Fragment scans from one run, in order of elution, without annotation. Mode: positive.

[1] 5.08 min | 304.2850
113.104 24
145.099 32
159.081 23
173.131 43
179.158 31
207.010 23
248.086 27
256.268 54
283.017 26
304.286 100

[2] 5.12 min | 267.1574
174.062 100
197.050 24
209.121 54
221.094 64
223.206 76
237.077 74
250.107 24
251.167 14
265.122 64

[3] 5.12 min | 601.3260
227.127 59
261.116 24
365.137 67
397.218 36
413.222 76
414.224 43
415.223 25
565.267 21
583.305 100
584.309 38

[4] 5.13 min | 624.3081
209.088 28
337.109 43
365.132 24
435.176 35
435.201 26
437.215 22
622.032 31
622.319 20
622.363 22
624.307 100

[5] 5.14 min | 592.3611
171.100 43
227.128 100
307.181 34
337.107 99
387.238 73
415.218 81
540.314 34
557.332 99
575.349 57
589.297 35

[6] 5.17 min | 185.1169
110.071 100
148.107 79
153.050 89
178.983 92

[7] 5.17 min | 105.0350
95.048 16
105.034 100

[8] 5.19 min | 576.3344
171.112 15
227.134 23
233.083 21
261.107 45
337.104 100
338.104 16
365.136 84
387.244 19
415.232 17
574.281 19

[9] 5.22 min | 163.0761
105.035 100
105.263 14

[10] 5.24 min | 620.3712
227.132 79
228.135 18
337.101 23
397.224 21
398.217 27
415.231 100
567.328 20
585.323 59
586.322 29
603.328 34

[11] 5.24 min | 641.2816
171.074 18
227.106 26
227.126 40
301.102 18
335.220 35
337.106 46
453.184 29
471.188 23
625.349 16
641.288 100

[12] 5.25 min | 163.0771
105.003 12
105.015 17
105.040 33
107.075 10
108.005 3
163.076 100

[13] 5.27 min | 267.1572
95.082 12
183.060 8
209.114 9
214.997 8
221.193 7
222.196 6
247.091 8
249.152 9
249.188 11
267.156 100

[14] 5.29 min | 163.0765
105.033 55
163.077 100

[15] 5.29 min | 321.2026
161.052 16
161.094 12
176.085 20
184.047 11
259.171 17
281.121 13
303.187 13
319.155 15
319.307 12
321.201 100

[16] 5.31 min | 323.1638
123.120 24
125.137 31
149.141 23
161.063 35
176.081 36
177.082 26
277.221 26
321.110 42
321.209 100
323.163 90

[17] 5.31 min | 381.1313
93.074 14
181.127 14
196.140 12
261.232 12
277.099 15
295.069 12
379.194 14
379.243 20
379.287 12
381.136 100

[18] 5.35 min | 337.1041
335.217 12
337.104 100

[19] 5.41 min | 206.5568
105.034 100
121.099 6
160.987 14
161.046 19
178.999 18
189.103 25
197.035 8
197.154 6
197.250 7

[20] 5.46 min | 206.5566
105.036 100
118.037 17
155.841 15
160.994 15
161.981 7
180.963 13
182.968 8
196.985 16
198.017 18

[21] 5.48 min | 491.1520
105.035 46
149.056 49
160.991 42
179.004 28
267.052 34
334.099 100
357.218 28
371.093 30
475.088 47
489.279 28

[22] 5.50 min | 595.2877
139.103 8
230.076 7
260.102 7
281.134 15
283.168 7
321.123 7
337.105 100
338.106 24
339.087 8
593.324 26

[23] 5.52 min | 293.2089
95.040 100
97.098 98
125.110 61
155.087 69
177.099 63
225.022 63
232.270 59
275.159 76
277.217 68
286.048 97

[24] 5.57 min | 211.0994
95.088 11
105.034 15
149.063 100
150.066 23
153.075 8
169.120 8
175.118 7
183.183 9
188.001 9

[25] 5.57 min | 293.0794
149.060 53
155.099 61
163.146 54
181.158 50
247.079 50
259.201 69
263.086 48
275.197 81
291.137 57
291.203 100

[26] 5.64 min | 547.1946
233.081 22
307.142 3
337.104 100
337.227 6
338.037 3
338.107 35
339.103 6
545.270 3
545.356 8

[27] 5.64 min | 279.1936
97.096 40
123.116 40
125.122 40
141.131 53
187.145 38
233.132 42
233.230 76
245.198 38
261.215 100
262.254 41

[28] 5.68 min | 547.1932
147.125 3
233.080 10
234.079 6
337.102 100
337.241 6
338.108 13
545.339 10
545.373 11

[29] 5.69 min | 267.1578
107.089 51
123.118 48
141.095 66
149.096 48
153.091 33
167.140 36
208.173 33
223.192 23
231.128 35
251.196 100

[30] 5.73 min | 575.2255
177.106 12
261.111 77
262.116 15
291.184 10
337.104 100
338.092 19
338.116 27
365.137 94
366.135 14
573.336 15

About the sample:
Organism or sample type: Homo sapiens
Instrument: maXis
Clinical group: deceased
Treatment: decomposition of donor body outdoors
Method: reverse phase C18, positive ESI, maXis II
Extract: 80% methanol
Material: skin swab
Data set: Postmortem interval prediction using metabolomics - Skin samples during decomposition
